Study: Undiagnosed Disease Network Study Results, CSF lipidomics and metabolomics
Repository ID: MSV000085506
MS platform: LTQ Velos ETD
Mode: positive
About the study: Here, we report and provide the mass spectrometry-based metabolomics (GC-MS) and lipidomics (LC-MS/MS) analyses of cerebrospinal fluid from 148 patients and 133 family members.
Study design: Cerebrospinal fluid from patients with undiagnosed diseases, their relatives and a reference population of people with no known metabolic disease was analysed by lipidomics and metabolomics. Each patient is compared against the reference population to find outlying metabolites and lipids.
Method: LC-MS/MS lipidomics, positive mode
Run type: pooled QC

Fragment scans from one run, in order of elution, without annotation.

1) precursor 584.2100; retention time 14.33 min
237.076:17 238.095:6 239.078:11 373.140:4 534.278:7 535.173:100

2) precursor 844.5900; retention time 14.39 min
408.352:45 550.980:25 559.041:35 626.391:72 683.704:20 752.271:26 759.006:44 763.527:22 784.423:57 786.355:100 808.138:43 826.226:53 835.980:28 840.146:38

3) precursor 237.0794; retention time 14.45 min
104.048:34 109.070:7 123.092:6 138.075:5 163.186:7 177.123:11 179.180:22 191.112:16 193.170:5 201.202:7 209.214:9 218.261:6 219.199:100 220.264:10

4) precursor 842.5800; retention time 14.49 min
555.213:20 556.521:23 757.349:100 758.356:21 760.280:22 765.585:20 782.471:69 783.325:26 786.545:26 799.236:23 806.384:37 824.423:35 825.321:45 834.275:25

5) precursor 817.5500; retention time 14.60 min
179.070:6 203.153:5 219.151:100 282.928:5 632.383:8 687.406:8 688.407:24 731.971:7 733.034:6 743.352:12 744.371:77 781.636:6 799.241:10 800.597:34

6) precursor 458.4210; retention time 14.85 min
156.146:3 174.179:18 325.326:48 326.124:1 440.419:5 441.347:2 458.414:100

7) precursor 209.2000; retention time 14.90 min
113.088:2 124.020:3 133.001:3 135.123:5 139.165:23 149.049:46 151.103:6 152.116:13 153.138:7 163.155:6 167.091:43 177.197:4 191.086:100 192.121:9

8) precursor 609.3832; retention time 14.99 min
309.196:12 337.197:10 363.197:18 419.247:70 475.241:100 479.286:13 521.413:13 524.013:16 549.396:37 551.307:27 553.226:29 591.279:57 592.439:19 609.380:76

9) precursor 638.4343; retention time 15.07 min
106.124:6 115.921:6 125.122:5 187.093:6 199.173:5 269.322:5 311.912:5 525.179:6 526.186:28 574.151:7 581.236:15 582.248:100

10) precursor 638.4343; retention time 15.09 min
447.319:6 503.208:7 548.590:19 552.944:20 554.021:8 578.258:7 580.390:25 581.294:22 582.279:100 603.390:7 620.431:20 621.161:16 629.449:43 630.149:44

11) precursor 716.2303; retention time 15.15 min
149.045:8 221.084:4 223.065:11 225.043:7 237.080:62 267.000:13 281.052:23 285.010:22 299.062:15 341.019:45 355.071:100 359.030:29 371.104:5 429.090:15

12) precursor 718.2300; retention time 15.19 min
355.187:9 372.218:9 373.174:13 429.062:19 430.097:20 431.100:39 445.194:17 446.272:10 447.175:31 653.182:16 668.575:30 669.193:100 683.135:57 700.513:10

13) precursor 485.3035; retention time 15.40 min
123.042:57 133.086:41 137.097:47 164.921:100 165.090:49 181.084:92 209.079:63 255.122:49 256.264:59 295.152:49 329.171:46 353.194:52 403.225:39 425.179:72

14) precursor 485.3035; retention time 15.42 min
353.259:27 355.186:23 359.167:27 397.178:15 401.120:21 403.163:24 425.191:89 426.149:16 427.151:32 441.121:18 443.242:14 467.311:100 468.356:36 477.026:34

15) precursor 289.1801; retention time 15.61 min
175.163:17 227.273:14 229.080:20 231.158:14 233.118:12 245.227:15 247.080:19 247.994:8 253.147:9 257.126:10 271.183:100 272.236:32 273.159:20 289.177:26

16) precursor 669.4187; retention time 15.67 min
381.411:7 488.980:5 539.420:8 548.306:7 553.257:5 581.124:7 584.068:6 606.176:12 609.333:8 611.459:52 650.717:10 651.541:17 660.650:11 669.421:100

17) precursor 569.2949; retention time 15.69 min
401.108:19 457.170:100 513.233:15

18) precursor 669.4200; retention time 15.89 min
283.263:100 311.297:97 369.287:68 401.847:58 437.983:61 498.198:56 545.502:61 574.076:61 608.183:55 647.469:78

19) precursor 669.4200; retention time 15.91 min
539.253:35 582.961:27 583.982:26 585.021:37 609.317:100 610.771:58 611.493:60 613.318:40 625.760:26 633.253:42 639.575:39 650.299:39 651.400:82 652.598:71

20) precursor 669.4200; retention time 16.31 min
269.089:4 295.084:4 311.335:4 367.223:3 403.255:3 407.438:5 535.180:4 561.531:3 584.575:9 609.510:12 611.478:100 633.199:3 650.908:5 651.562:10

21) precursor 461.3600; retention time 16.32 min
83.083:6 85.069:35 99.053:43 113.131:7 141.084:79 149.015:8 155.094:71 274.043:2 275.221:3 287.972:7 289.088:100 303.083:95 307.141:33 321.158:27

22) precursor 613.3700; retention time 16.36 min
444.182:8 445.184:10 499.240:5 500.244:48 501.248:100 556.307:6 557.310:26 613.374:2

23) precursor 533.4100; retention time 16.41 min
111.151:14 167.203:7 185.216:6 273.227:32 274.192:37 275.179:17 291.182:25 292.186:28 293.185:14 345.285:61 346.189:100 347.115:54 514.394:74 515.342:35

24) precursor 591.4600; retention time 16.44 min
133.120:6 327.241:7 385.245:14 387.118:8 391.305:6 401.309:8 461.186:7 477.399:6 531.332:19 532.499:22 533.442:57 573.305:100 574.410:78 582.801:9

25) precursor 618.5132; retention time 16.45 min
387.149:3 531.337:100

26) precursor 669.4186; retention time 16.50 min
385.341:16 421.254:20 425.309:16 429.171:53 481.385:17 497.454:16 501.336:26 539.202:19 554.496:21 569.291:21 609.388:73 611.439:100 633.682:17 651.611:65

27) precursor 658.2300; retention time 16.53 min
163.061:6 237.080:100 238.081:29 239.077:41 311.099:5 312.100:2 313.097:4

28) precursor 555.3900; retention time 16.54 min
263.199:8 264.202:6 313.181:89 314.185:100 315.177:37 555.396:23

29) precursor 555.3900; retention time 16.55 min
313.245:93 314.184:100 315.126:58 499.224:5

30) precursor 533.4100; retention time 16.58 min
111.029:8 125.059:4 167.126:7 185.181:4 273.217:10 274.203:18 275.154:43 291.210:7 292.164:17 293.137:35 345.265:15 346.269:40 347.203:100 515.289:82

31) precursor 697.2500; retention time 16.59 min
309.293:22 401.227:57 553.417:49 567.193:34 612.146:39 636.838:21 637.505:31 638.317:20 639.198:20 653.081:24 661.330:24 665.500:21 679.350:100 680.537:51

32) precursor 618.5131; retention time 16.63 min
277.133:15 371.367:19 499.026:19 531.376:90 533.003:26 534.048:21 558.245:34 559.480:18 560.596:43 561.265:18 575.146:18 588.456:23 600.602:100 601.464:63

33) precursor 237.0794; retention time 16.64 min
123.058:5 127.162:6 149.104:3 152.173:10 163.145:4 177.192:20 179.200:17 181.228:5 191.155:14 193.121:3 195.177:10 209.222:8 219.246:100 220.159:11

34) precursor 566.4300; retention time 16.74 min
97.101:5 102.985:17 104.981:14 111.117:5 120.996:100 121.991:3 121.999:16 122.991:89 171.039:2 193.017:16 194.021:6 195.012:18 431.501:3 459.722:2

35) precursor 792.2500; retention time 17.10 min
184.073:7 355.111:7 371.158:10 429.005:9 431.149:11 445.192:9 503.105:16 504.151:10 505.149:30 521.232:11 741.516:8 742.603:18 743.242:100 757.211:30

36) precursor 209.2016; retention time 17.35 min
121.164:2 125.151:2 135.049:3 139.078:20 149.033:61 151.056:6 152.142:11 153.135:7 163.201:8 167.006:44 173.203:3 177.149:3 181.157:2 191.050:100

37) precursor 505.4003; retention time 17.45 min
357.172:9 403.485:11 417.399:12 421.105:13 431.212:9 443.190:10 445.251:24 447.305:27 448.991:13 463.329:11 487.371:94 488.307:49 496.829:100 497.506:45

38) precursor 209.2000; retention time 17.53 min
100.118:13 113.101:4 121.150:4 135.162:5 149.050:56 151.037:6 152.156:18 153.179:8 163.128:5 167.055:40 168.117:4 173.144:3 181.169:8 191.075:100

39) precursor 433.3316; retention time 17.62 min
85.093:44 99.085:21 127.151:63 141.065:78 148.950:21 275.040:100 289.062:93 293.110:29 307.133:27 320.928:11 322.921:7 373.099:7 415.126:13 416.160:20

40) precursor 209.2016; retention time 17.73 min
99.994:16 123.015:4 135.172:7 139.021:33 149.059:70 151.194:7 152.118:20 153.131:10 163.184:6 166.204:8 167.068:46 181.112:5 191.084:100 192.241:9

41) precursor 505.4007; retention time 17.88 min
265.210:5 357.042:5 419.884:6 421.082:7 431.256:6 445.188:17 446.266:7 447.238:15 463.371:5 470.171:7 487.306:47 488.329:17 496.983:100 505.396:70

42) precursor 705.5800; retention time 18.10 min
125.000:2 184.074:100 185.077:26 186.078:11

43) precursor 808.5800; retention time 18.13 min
184.030:100 185.014:26 186.006:9 580.174:2 725.584:3 726.593:28 749.889:3 790.648:3

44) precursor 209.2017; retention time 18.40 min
123.093:3 124.122:4 135.034:5 138.183:2 139.176:29 149.038:52 151.055:4 152.138:17 163.186:5 167.142:35 167.962:4 181.197:4 191.073:100 209.202:41

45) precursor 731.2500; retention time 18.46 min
184.074:100 185.077:14 237.080:45 238.080:17 311.099:2

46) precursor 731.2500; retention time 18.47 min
184.072:17 185.093:3 237.095:7 238.063:3 681.388:12 682.230:100

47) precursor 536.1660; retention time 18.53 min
147.066:16 149.045:45 167.056:5 221.085:14 223.064:10 225.044:3 239.096:3 281.052:100 299.062:59 326.967:15 341.019:16 344.977:16 359.030:10 415.038:41

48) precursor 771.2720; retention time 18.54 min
587.457:4 711.410:100 712.431:57 753.714:2

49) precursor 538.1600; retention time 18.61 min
147.066:27 149.045:73 151.042:21 221.085:17 281.052:89 282.052:38 283.049:100 299.062:51 300.063:26 301.060:60 328.964:20 343.016:19 346.975:21 417.035:74

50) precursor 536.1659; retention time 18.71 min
147.066:16 149.045:45 167.056:5 221.085:12 223.064:10 225.043:3 239.095:4 281.052:100 299.062:60 326.966:13 341.018:14 344.977:16 359.030:10 415.038:47

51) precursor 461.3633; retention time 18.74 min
83.077:6 85.092:35 97.067:4 99.102:40 113.131:8 141.084:83 148.944:10 155.153:56 289.088:100 303.096:79 307.181:35 321.203:29 443.319:9 452.849:5

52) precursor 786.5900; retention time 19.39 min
184.015:100 185.030:28 186.016:9 727.499:3

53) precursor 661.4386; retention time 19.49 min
493.252:24 549.314:83 605.377:100 661.439:48

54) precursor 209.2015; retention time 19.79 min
113.155:5 139.122:39 149.039:75 163.207:10 167.102:53 168.100:5 173.207:5 181.160:5 182.222:54 190.061:5 191.084:100 192.152:16 192.866:2

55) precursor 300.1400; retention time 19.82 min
179.186:5 199.971:7 212.267:8 213.116:4 214.763:4 240.248:15 241.195:14 242.232:6 245.020:9 254.224:8 258.224:8 265.075:6 282.173:32 283.107:100

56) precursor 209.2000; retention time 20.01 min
109.144:5 135.146:3 139.117:30 149.036:67 151.017:6 152.196:17 163.023:4 166.174:4 167.038:39 191.048:100

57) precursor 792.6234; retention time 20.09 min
104.107:34 114.073:3 120.085:3 125.000:4 146.982:3 175.081:2 184.073:100 229.838:3 259.994:3 262.254:4 419.253:3 478.329:26 479.326:3 774.582:6

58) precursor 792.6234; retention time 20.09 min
183.963:8 478.294:33 479.335:3 612.762:5 651.585:43 664.044:5 733.577:13 734.688:35 756.545:10 762.506:4 763.248:7 774.550:100 775.669:5 792.621:36

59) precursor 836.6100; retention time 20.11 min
184.066:100 184.995:16 186.017:4 478.313:9 479.330:7 579.191:6 580.253:12 754.572:3 776.593:2 798.587:2

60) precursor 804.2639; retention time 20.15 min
237.107:19 311.133:2 533.219:2 754.585:13 755.280:100

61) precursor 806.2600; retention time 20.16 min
163.061:3 223.064:3 237.080:100 238.080:26 239.076:26 311.098:6 312.101:2 313.096:2

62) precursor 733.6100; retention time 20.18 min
184.036:100 185.067:22 186.150:5 714.621:3 715.730:10

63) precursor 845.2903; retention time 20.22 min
478.401:57 479.414:18 504.431:87 505.435:29 562.361:14 588.441:29 589.370:14 717.141:14 760.616:100 774.619:36 784.604:74 785.638:59 798.735:15 815.309:26

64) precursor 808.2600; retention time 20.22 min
146.981:3 163.061:3 184.071:2 237.080:100 238.080:48 239.076:67 240.078:13 241.074:5 311.099:3 312.098:5 313.096:5 599.483:2

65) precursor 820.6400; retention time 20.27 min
125.000:3 146.982:25 184.074:100 282.042:4 478.329:13 504.346:12 576.299:4 577.522:28 599.502:20 602.314:8 723.496:11 739.461:6 782.560:7 798.533:13

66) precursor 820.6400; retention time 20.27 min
184.014:6 504.318:3 761.579:8 762.527:25 782.535:100 783.523:26 802.866:2 803.632:3

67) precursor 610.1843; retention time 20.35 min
147.066:5 149.045:14 221.085:32 239.096:9 267.000:12 281.052:21 285.011:20 299.062:12 326.967:3 344.977:3 355.071:100 400.986:16 415.038:10 418.996:4

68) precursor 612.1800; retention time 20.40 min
149.045:27 221.085:41 223.081:16 267.000:16 268.997:12 281.052:21 283.049:19 285.010:28 287.007:20 299.062:14 355.071:61 356.072:35 357.069:100 402.984:24

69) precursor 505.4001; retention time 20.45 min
125.000:49 133.086:52 158.917:28 163.016:55 212.138:29 356.327:28 375.309:32 390.482:31 446.273:57 447.287:100 455.241:33

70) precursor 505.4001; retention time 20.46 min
417.327:12 425.103:6 429.175:8 445.250:14 446.266:33 447.327:73 461.401:6 469.370:8 474.842:13 487.398:75 488.280:43 496.784:100 497.434:43 499.231:9

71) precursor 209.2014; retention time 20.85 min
113.125:4 124.082:7 139.087:31 148.994:79 151.130:7 153.168:9 163.067:7 167.163:45 168.122:4 181.039:5 182.193:62 190.159:5 191.058:100 192.157:13

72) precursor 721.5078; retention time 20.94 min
159.086:22 427.393:27 469.394:28 483.260:24 534.498:44 552.971:32 561.464:43 590.919:39 661.377:32 663.555:30 689.342:27 697.267:26 703.775:100 704.744:78

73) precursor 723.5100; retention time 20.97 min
533.341:3 577.510:4 599.519:31 607.523:6 608.408:5 625.602:3 662.826:8 663.483:52 664.425:100 665.123:6 686.896:4 704.873:5 705.516:53 706.518:42

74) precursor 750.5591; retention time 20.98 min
125.000:3 184.074:100 185.077:19 186.078:4

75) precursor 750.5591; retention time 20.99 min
184.085:100 185.059:22 186.100:6 496.485:4 607.211:4 609.548:6 625.479:6 626.523:11 652.568:5 663.384:37 664.538:10 691.671:10 715.556:5 732.601:8

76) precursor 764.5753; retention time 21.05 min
102.128:100 184.074:11 746.420:2

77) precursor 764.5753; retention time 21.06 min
184.153:47 378.350:20 553.716:11 591.996:11 632.754:12 663.481:53 664.331:11 679.386:16 704.393:14 706.247:14 707.338:12 746.413:100 747.551:34 748.663:14

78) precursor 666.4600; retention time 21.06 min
283.262:4 309.278:4 440.207:9 441.211:11 442.212:10 495.273:3 496.270:36 497.273:98 498.276:100 552.332:12 553.336:61 554.339:98 609.397:10 610.402:33

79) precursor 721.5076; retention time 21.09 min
184.090:100 255.273:48 277.100:45 283.249:37 284.314:75 286.229:37 347.369:66 480.175:41 517.695:39 521.344:59 577.345:35 680.594:68 685.132:64 701.198:36

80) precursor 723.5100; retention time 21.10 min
309.284:6 599.654:13 607.425:6 608.455:7 625.591:4 638.277:6 662.241:6 663.469:79 664.574:100 665.579:11 680.182:4 705.550:63 706.594:44 723.520:49

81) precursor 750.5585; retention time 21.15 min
107.946:4 130.000:4 161.140:4 169.145:4 184.074:100 185.077:21 186.077:6 342.860:5 411.678:4 416.127:5 424.088:5 547.069:5 618.772:5 666.581:6

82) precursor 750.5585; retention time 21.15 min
183.980:24 609.596:12 625.626:6 626.574:14 663.430:7 664.845:8 690.215:13 691.514:16 692.414:9 707.545:7 715.222:6 732.616:14 733.614:7 750.552:100

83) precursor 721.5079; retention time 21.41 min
184.035:100 185.061:8 283.340:3 633.271:3 636.364:4 647.693:3 661.450:7 662.480:3 663.472:12 685.547:3 689.651:3 694.351:3 703.601:13 704.623:5

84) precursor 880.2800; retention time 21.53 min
163.061:5 207.069:2 223.064:4 237.080:100 238.080:26 239.076:20 311.099:6 312.099:2 313.096:2

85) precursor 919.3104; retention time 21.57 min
310.378:24 492.334:40 769.566:22 818.603:100 833.339:42 834.578:71 858.642:69 859.759:35 860.746:90 861.722:60 874.996:31 890.798:19 901.657:27 911.045:30

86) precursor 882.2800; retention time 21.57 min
163.061:6 223.064:4 225.060:2 237.080:100 238.081:44 239.077:55 240.078:10 241.073:4 311.099:4 312.099:2 313.096:5

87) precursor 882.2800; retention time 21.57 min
237.153:6 238.143:4 239.080:5 831.462:3 832.669:20 833.284:100

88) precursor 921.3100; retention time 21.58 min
661.276:24 679.770:25 721.654:21 801.715:28 835.891:43 836.666:30 839.574:26 860.733:40 861.541:100 862.745:35 863.846:34 902.614:27 903.779:63 910.298:35

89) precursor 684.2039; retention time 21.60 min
149.045:25 207.033:10 221.085:44 225.044:24 239.096:11 267.000:9 281.052:19 285.011:16 299.062:10 341.019:100 355.071:62 359.030:63 400.986:16 429.090:36

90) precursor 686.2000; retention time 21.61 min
149.045:48 221.085:64 225.044:38 341.019:100 342.019:52 343.016:100 355.071:52 356.072:31 357.069:66 359.030:58 360.030:34 361.027:63 429.089:26 431.088:48

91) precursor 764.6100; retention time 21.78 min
184.023:100 185.011:28 186.026:9
